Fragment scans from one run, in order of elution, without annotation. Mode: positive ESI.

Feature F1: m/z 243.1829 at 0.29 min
104.1043	100
105.1043	4
120.0595	3
187.1200	3
203.0491	14
226.0650	3
243.1810	11

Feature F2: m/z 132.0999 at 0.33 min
86.0935	100
87.0970	4
90.0520	3
132.1000	97

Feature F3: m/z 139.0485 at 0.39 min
84.0783	1
93.0424	1
97.0368	1
121.0377	17
122.0411	1
130.0489	1
137.0392	1
139.0483	100

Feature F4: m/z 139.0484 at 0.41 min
84.0780	1
93.0421	3
94.0469	1
95.0535	1
98.9730	2
119.0369	1
120.0412	2
121.0186	1
121.0387	12
122.0373	3
131.0819	1
139.0481	100

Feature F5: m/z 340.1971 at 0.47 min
84.0775	2
86.0941	14
87.1006	2
132.0760	3
132.1004	100
133.1031	6
159.0261	11
190.9980	3
197.0395	2
205.1169	3
226.1251	2
274.0916	3
293.2864	2
310.1691	2
322.1438	3
338.1807	6

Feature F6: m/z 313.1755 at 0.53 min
86.0933	9
87.0948	3
111.1132	3
119.0484	7
123.0450	4
125.1325	3
132.0992	60
135.1165	4
136.0736	38
137.0766	6
149.1317	4
165.0542	50
165.1644	4
166.0624	5
167.1399	3
182.0798	100
183.0865	12
241.2101	3
247.2378	6
265.2483	9
266.2587	3
276.0901	6
278.0979	4
285.2768	5
294.0984	11
296.1115	4
311.2957	18
313.1731	3

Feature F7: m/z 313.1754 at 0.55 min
79.0509	3
86.0942	19
97.0975	4
119.0466	6
123.0435	9
125.0940	3
132.0998	47
133.1036	6
136.0728	31
137.0780	5
147.0432	9
165.0535	29
165.1640	3
166.0573	5
177.1625	4
182.0466	3
182.0804	100
183.0840	14
228.0650	3
245.1147	2
247.2445	9
248.2457	3
265.2515	8
266.2549	4
276.0898	5
294.0981	4
296.1119	7
311.2931	13

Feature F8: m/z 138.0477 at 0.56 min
84.0786	17
94.0381	16
95.0618	24
110.0361	23
118.0583	24
119.0337	41
120.0491	16
121.0400	38
121.0639	20
135.0003	18
138.0452	100

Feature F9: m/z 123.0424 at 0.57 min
95.0456	26
123.0422	100

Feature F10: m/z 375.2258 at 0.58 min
84.0455	9
86.0948	22
101.0672	9
132.0992	64
133.0615	16
133.1040	10
147.1102	30
153.0974	8
182.0702	10
182.1226	8
191.0594	8
200.1052	10
201.1217	23
217.0219	11
245.2190	8
246.2226	8
255.0946	12
259.9884	8
260.1915	11
261.1551	8
262.1413	8
270.1838	14
337.7111	8
341.1893	8
357.1679	9
359.1847	9
373.1782	20
375.2249	100

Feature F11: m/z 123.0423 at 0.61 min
78.0380	5
84.0719	4
91.0517	3
95.0459	35
104.0598	5
105.0389	6
123.0425	100

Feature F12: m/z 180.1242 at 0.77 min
84.0791	17
86.0929	100
97.0730	11
97.9652	10
98.9762	13
112.0853	9
116.0744	13
120.0630	13
129.1062	17
130.1037	8
135.0803	11
135.1093	11
136.0721	22
143.1166	9
147.0773	8
152.0415	12
154.0649	11
156.1124	11
157.9756	13
160.9492	11
162.9875	11
165.0546	22
170.0937	11
171.0964	11
171.1338	14
175.1179	58
178.1113	11
180.1241	42

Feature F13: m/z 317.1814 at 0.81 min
84.0760	26
86.0925	65
90.0511	24
116.0677	44
120.0793	30
124.0380	25
130.0471	23
145.0606	38
147.0764	61
160.0012	21
162.0928	24
168.9763	22
182.1283	41
187.1034	26
201.1272	23
217.1235	28
219.1061	25
229.1153	44
244.0482	24
258.1421	22
272.1526	29
292.1636	32
297.1187	43
300.1556	29
306.1647	26
310.1796	27
315.1947	33
317.1814	100

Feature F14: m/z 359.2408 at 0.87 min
84.0773	16
86.0940	9
116.0718	11
141.1056	7
147.0744	8
147.1135	12
157.1305	6
158.1387	7
175.1178	16
182.0989	7
185.0511	7
213.1542	7
216.1002	11
225.9945	7
229.1519	8
243.1067	13
244.0815	10
244.1288	14
259.0462	9
260.2064	8
280.1329	8
296.1687	8
339.2278	6
339.2968	9
350.1837	8
357.2484	13
357.3025	8
359.2414	100

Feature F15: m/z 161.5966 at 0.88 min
98.9747	3
100.0723	5
103.0584	6
116.0625	3
116.9785	5
120.0778	100
121.0838	3
132.0759	8
142.9602	4
143.9572	4
145.0988	2
147.0619	6
148.0456	4
158.0895	4

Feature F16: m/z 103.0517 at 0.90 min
77.0400	11
84.9535	3
103.0514	100

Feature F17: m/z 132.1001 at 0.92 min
86.0694	4
86.0939	100
87.0936	2
95.0440	4
103.0361	3
103.0515	18
104.0555	4
114.0556	3
128.0182	3
132.1001	98

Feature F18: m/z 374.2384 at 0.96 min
106.0629	10
129.1016	15
131.0842	23
135.0794	15
143.1184	25
147.0731	19
147.1148	21
166.0869	25
167.1071	9
175.1163	12
183.1105	23
187.1070	28
199.1415	9
204.1333	17
210.0395	11
221.1044	13
228.1264	9
238.0070	10
244.0408	9
258.1477	15
265.2494	12
313.1993	9
337.0323	10
339.2774	9
356.1916	10
357.1809	14
358.1590	10
374.2386	100

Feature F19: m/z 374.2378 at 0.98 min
120.0776	17
126.0895	12
129.1001	35
130.0837	19
143.1181	15
144.1201	12
147.0590	14
147.0779	17
166.0828	36
173.1293	20
175.1418	16
187.1140	14
200.1460	14
204.0876	19
204.1331	21
206.1070	11
212.1108	19
217.0738	11
220.1384	12
229.1243	14
244.1355	13
258.1129	18
286.1755	14
335.1678	14
341.1517	12
349.1644	12
356.1918	20
374.2367	100

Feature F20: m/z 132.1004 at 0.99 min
84.9572	11
86.0930	92
88.9650	5
103.0522	41
104.0536	11
105.0433	8
116.0377	7
132.1006	100

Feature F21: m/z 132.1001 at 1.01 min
84.0698	6
84.9536	7
86.0939	93
87.0963	13
95.0436	5
103.0505	64
105.0412	7
113.9574	4
116.0308	6
121.0287	5
132.1018	100

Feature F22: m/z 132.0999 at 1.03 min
80.0043	5
86.0714	4
86.0929	66
87.0958	4
103.0516	60
104.0542	15
132.0997	100

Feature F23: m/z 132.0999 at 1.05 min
86.0940	100
103.0526	65
104.0538	26
120.0233	5
120.9788	6
122.0166	12
132.0985	61

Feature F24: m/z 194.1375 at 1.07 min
84.0414	53
84.0785	80
86.0947	100
100.9833	29
102.9664	19
116.9597	23
129.0669	27
129.0995	73
129.9739	26
134.9095	20
135.0466	26
141.0957	30
142.0591	34
143.1142	24
147.0957	20
147.1114	24
148.9857	32
150.9625	21
155.9721	30
158.9947	23
164.9832	38
165.0119	28
165.9859	25
171.9837	46
175.1185	11
176.1288	34
185.0975	31

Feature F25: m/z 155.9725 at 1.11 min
86.0924	15
99.0005	13
110.0733	28
111.9651	16
112.9860	8
129.9944	35
130.9989	14
132.9560	63
137.0811	8
139.0661	15
139.1087	11
142.9513	25
146.0270	12
150.9670	68
152.9549	7
155.9725	100

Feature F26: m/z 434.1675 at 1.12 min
120.0784	3
129.1028	2
137.0445	100
138.0471	9
159.1145	2
166.0852	6
201.0715	3
269.0885	24
272.1066	3
273.0980	2
388.2321	3
432.1597	3
432.2795	6

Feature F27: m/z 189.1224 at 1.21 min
75.0465	4
86.0926	36
87.1002	4
89.9352	3
98.9721	3
118.0740	3
118.0829	4
120.0820	3
128.0673	3
129.1013	4
130.9604	4
132.0995	61
143.1158	99
143.9979	3
144.0763	3
144.1171	3
144.9815	3
148.0927	5
171.1099	15
175.1204	3
189.1207	100

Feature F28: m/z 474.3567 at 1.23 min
103.0526	2
120.0784	40
121.0842	8
149.0554	3
166.0850	100
167.0896	14
168.0851	2
272.1124	3

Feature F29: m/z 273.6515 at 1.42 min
84.0418	9
84.0779	11
86.0931	6
101.0714	7
127.0850	12
129.1360	7
146.9786	6
158.0940	19
159.0249	23
173.0880	23
173.1319	7
174.0929	6
175.1178	19
178.9409	7
185.1280	6
197.1242	12
203.7767	10
215.0964	6
215.1368	14
226.1544	7
235.0880	6
253.0629	9
255.1440	7
255.2344	6
261.1551	7
266.1369	6
272.0581	6
272.1092	100

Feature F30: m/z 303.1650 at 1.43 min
84.0428	57
84.0785	35
88.0357	34
116.0711	35
117.0720	39
118.0885	37
122.0656	35
146.0670	58
147.1102	34
148.0870	38
155.0452	41
157.0963	81
157.1328	41
171.1134	80
172.0660	47
175.0573	34
185.1245	55
197.1286	58
200.1389	43
203.1021	87
206.9750	49
215.1394	69
219.0777	35
244.1425	38
258.1373	34
286.1388	100
286.1826	44
298.8194	37

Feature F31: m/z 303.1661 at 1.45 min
84.0760	28
86.0933	99
118.0853	74
127.0706	38
129.1036	25
134.0415	39
143.1170	26
147.1102	35
155.0430	25
156.0833	27
157.1327	27
171.1068	100
182.0361	33
183.1109	43
185.0902	75
185.1241	34
201.1252	39
203.0962	67
215.1371	84
240.1386	33
241.1202	27
247.1114	29
249.0637	26
260.9124	25
267.1302	25
286.1458	44
301.1290	53
301.1785	39

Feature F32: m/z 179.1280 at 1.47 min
84.0407	6
84.0755	18
86.0942	100
87.0951	8
91.0484	7
97.0189	7
101.1042	10
117.0571	8
119.0493	7
125.0654	9
129.0996	19
130.0625	7
130.0914	8
130.9984	10
133.0782	7
135.0654	10
136.9519	13
147.1075	26
150.0071	8
156.1262	17
157.0905	9
158.0398	9
158.0813	5
167.0667	8
175.1162	7
176.0250	7
179.1302	61

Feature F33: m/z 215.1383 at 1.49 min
84.0769	14
90.0539	12
100.0739	10
104.0525	14
110.0727	18
111.0780	10
116.0674	75
129.1100	11
132.9526	13
144.0815	10
147.1101	26
149.9603	14
154.0878	12
173.9820	12
175.1168	16
180.1189	10
185.1246	16
187.1503	12
189.1164	10
191.9697	10
193.1195	13
198.0749	28
198.1146	32
199.1125	13
200.1273	26
202.0530	14
209.9830	27
215.1404	100

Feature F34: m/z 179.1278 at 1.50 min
84.0780	21
85.0738	7
86.0942	100
97.0953	7
98.9733	8
111.0019	11
115.0836	13
119.0464	33
125.0687	9
129.1015	46
130.0831	25
131.9969	6
132.0836	9
132.1032	8
136.0716	7
146.0576	7
147.1060	15
148.1218	9
150.9859	7
156.1236	9
157.1317	10
158.0092	6
159.0903	18
161.0988	7
165.1427	16
170.0589	10
175.0951	10
179.1284	64

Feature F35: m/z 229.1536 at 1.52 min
84.0773	9
95.0557	4
111.0713	4
116.0673	9
127.0815	3
128.0880	3
141.1049	4
154.0952	3
157.0921	3
158.0263	5
158.0903	7
159.0476	4
162.0070	3
166.0811	7
173.1169	4
175.1148	7
177.1125	3
182.9925	4
189.1252	3
193.1350	4
200.1291	4
212.0923	5
213.1120	14
214.1327	3
214.9827	4
224.1173	4
227.1180	3
229.1552	100

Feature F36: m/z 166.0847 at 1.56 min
84.9579	5
104.0689	2
107.0472	3
120.0786	100
121.0817	6
124.0388	2
125.9864	4
129.1004	3
131.0464	2
143.9948	4
147.0429	3
151.1141	2
160.0455	2
162.0099	3
166.0855	86

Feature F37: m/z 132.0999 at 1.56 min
86.0629	5
86.0943	94
87.0664	5
88.0152	2
88.1002	3
96.0354	4
104.0063	3
114.9445	5
117.0602	4
120.0385	4
121.9617	4
122.0205	9
132.1000	100

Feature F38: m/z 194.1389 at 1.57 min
83.0582	4
84.0417	3
84.0778	8
86.0935	100
110.0693	5
116.0685	5
120.0762	3
127.0931	3
129.1016	5
130.0858	8
132.0780	7
135.0402	7
140.0791	6
142.0919	3
147.1146	3
158.0903	8
159.0916	3
164.9853	4
166.1241	3
167.1026	4
170.0597	3
171.9863	5
172.1197	12
175.1184	55
176.1196	6
185.1607	4
186.1170	14
194.1383	88

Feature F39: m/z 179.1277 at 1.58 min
75.0235	2
84.0782	7
86.0934	76
91.0546	2
96.0902	3
101.1036	2
119.0471	2
123.1095	2
125.1046	2
126.9952	2
128.1054	2
129.0994	13
130.0836	8
132.0794	2
134.0817	2
139.9945	2
143.0809	2
144.0784	2
147.1116	24
156.1223	2
157.1313	2
158.0738	2
165.1376	2
167.0827	2
173.1265	2
175.1091	5
175.1403	2
179.1276	100

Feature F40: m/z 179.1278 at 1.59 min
84.0782	31
86.0935	100
87.0961	3
110.0652	3
114.9163	2
119.0460	5
121.0656	3
121.0794	3
129.0987	13
130.0843	24
132.0070	2
132.0978	5
143.9740	3
147.1118	15
148.0729	4
156.9672	3
157.1140	6
157.1360	6
157.9710	3
160.1040	4
162.9655	3
163.1297	3
170.0830	2
175.1205	6
179.1287	87

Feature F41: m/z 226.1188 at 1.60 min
84.0436	7
84.0778	6
86.0939	12
102.0515	3
103.0504	6
110.0661	3
115.0896	5
116.0715	4
120.0792	100
121.0801	9
129.1003	11
130.0878	2
138.0597	2
147.1100	5
158.0112	4
158.0903	9
167.0835	2
170.0554	3
175.1181	28
179.1165	2
183.0957	2
191.1047	2
206.0894	3
206.1190	3
215.0055	2
217.1124	10
219.1089	3
226.1179	70

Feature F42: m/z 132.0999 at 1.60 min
86.0933	51
87.0999	6
88.0133	4
90.0527	4
113.9608	10
115.0732	3
132.0995	100

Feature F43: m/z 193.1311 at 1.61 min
84.0428	3
84.0779	8
86.0933	100
110.0658	3
120.0785	4
129.1021	7
130.0932	6
133.0961	2
135.0425	3
140.0343	3
140.0732	4
144.0787	2
146.1267	3
147.1102	3
152.0735	3
152.1390	2
158.0934	9
165.1014	3
166.0734	3
168.2024	3
170.1296	3
175.1176	37
183.1423	4
185.1006	5
186.1152	3
186.1375	3
186.1678	2
193.1313	45

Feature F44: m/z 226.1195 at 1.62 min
82.9099	5
84.0413	8
84.0769	17
86.0939	14
91.0523	4
102.0516	8
110.0689	9
120.0789	100
121.0822	4
129.1020	9
130.0938	7
132.0793	4
136.0771	13
148.0785	3
157.1037	5
158.0898	8
169.1318	4
171.1127	4
172.1205	3
175.1167	32
177.1000	4
185.1223	4
199.1079	3
207.1146	4
209.1286	7
216.1030	10
217.1170	11
226.1187	43

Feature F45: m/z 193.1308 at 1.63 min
84.0781	6
86.0938	100
87.0965	3
88.0562	3
103.0499	4
110.0684	3
112.0843	6
115.0849	6
116.0691	12
121.0814	4
122.0685	5
124.0891	4
129.1005	8
130.1071	3
136.0733	3
144.0656	3
147.1135	14
152.0714	4
155.1567	4
159.0847	4
164.9856	9
168.1029	3
170.0562	5
175.1176	72
176.1247	6
185.1046	5
186.1135	3
193.1343	57

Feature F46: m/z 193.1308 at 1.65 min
84.0406	2
86.0938	100
99.0401	2
110.0699	8
112.0833	11
113.0853	3
114.0860	3
116.0675	2
122.0226	3
127.1135	2
128.0786	2
129.0992	2
134.0677	2
135.0423	5
140.0798	5
141.0685	2
141.1075	3
143.0815	2
158.0917	4
159.0923	7
161.0272	3
164.9776	2
165.0990	4
170.1277	2
175.1163	28
176.1222	2
185.0982	7
193.1320	31

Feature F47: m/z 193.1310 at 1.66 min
81.0604	3
85.0583	2
86.0936	100
87.0962	2
97.0322	2
110.0694	8
112.0860	5
115.0800	3
130.0934	4
135.0427	5
140.0798	8
156.0758	2
157.1079	5
158.0869	6
164.9814	3
169.0882	2
170.1303	7
175.1179	43
185.1041	3
187.0989	3
193.1306	57

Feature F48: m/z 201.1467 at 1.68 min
78.9931	3
84.0791	7
85.0813	4
86.0935	100
87.0920	2
112.0858	5
113.0849	3
115.0839	6
116.0685	4
129.1016	8
130.0837	3
141.0992	4
147.1110	5
150.1064	2
153.0052	3
156.1092	5
157.1226	3
158.0887	3
159.0921	3
173.1292	3
175.1186	45
176.1238	3
179.0374	4
190.8464	2
195.0152	4
195.0826	3
199.1831	5
201.1462	53

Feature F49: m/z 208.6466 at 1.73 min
84.0774	7
86.0943	33
87.0963	5
110.0703	6
115.0538	3
116.0679	4
120.0784	23
126.0187	4
126.0630	4
129.1007	100
130.0836	26
130.1022	16
132.0181	4
140.0824	4
142.0626	4
143.1150	35
147.1105	48
157.0982	17
162.0621	3
164.0865	3
170.0557	4
171.1112	13
175.1181	21
176.0611	3
180.1372	22
199.1215	7
199.9141	3
200.1180	3

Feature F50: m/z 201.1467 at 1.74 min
84.0794	7
86.0932	100
87.0978	5
98.9717	3
112.0836	5
116.0677	12
120.0804	4
127.0892	3
129.0985	6
130.0896	4
130.1093	3
133.0943	4
141.0997	10
143.0798	3
144.1012	4
154.1119	3
156.0769	3
156.1090	4
158.0914	10
175.1172	81
177.1180	4
180.0952	3
186.1661	3
192.1223	3
195.0228	3
197.1217	3
199.1805	4
201.1462	58

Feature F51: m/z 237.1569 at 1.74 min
84.0779	60
86.0941	81
87.0520	33
110.0672	14
120.0774	63
121.0825	13
127.0819	10
129.1004	52
130.0621	11
130.0842	36
141.1008	28
142.0845	12
147.1129	85
155.1188	10
166.0870	12
173.1287	23
185.1287	10
186.1242	11
187.1369	11
199.1232	21
200.1382	30
201.1228	15
208.1421	12
216.1335	10
220.1309	100
221.0999	10
228.1325	19
237.1600	55

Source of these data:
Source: Mus musculus
Mass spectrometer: maXis
Preparation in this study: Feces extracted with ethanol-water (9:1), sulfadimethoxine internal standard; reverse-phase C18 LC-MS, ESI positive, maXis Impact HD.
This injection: time: 11 months; treatment: high-fat diet; extract: ethanol-water (9:1); method: reverse phase C18, ESI positive, maXis Impact HD; genotype: Iga knockout; health: NASH, HCC, no IgA; antibiotics: none; strain: C57Bl/6; material: feces
Study: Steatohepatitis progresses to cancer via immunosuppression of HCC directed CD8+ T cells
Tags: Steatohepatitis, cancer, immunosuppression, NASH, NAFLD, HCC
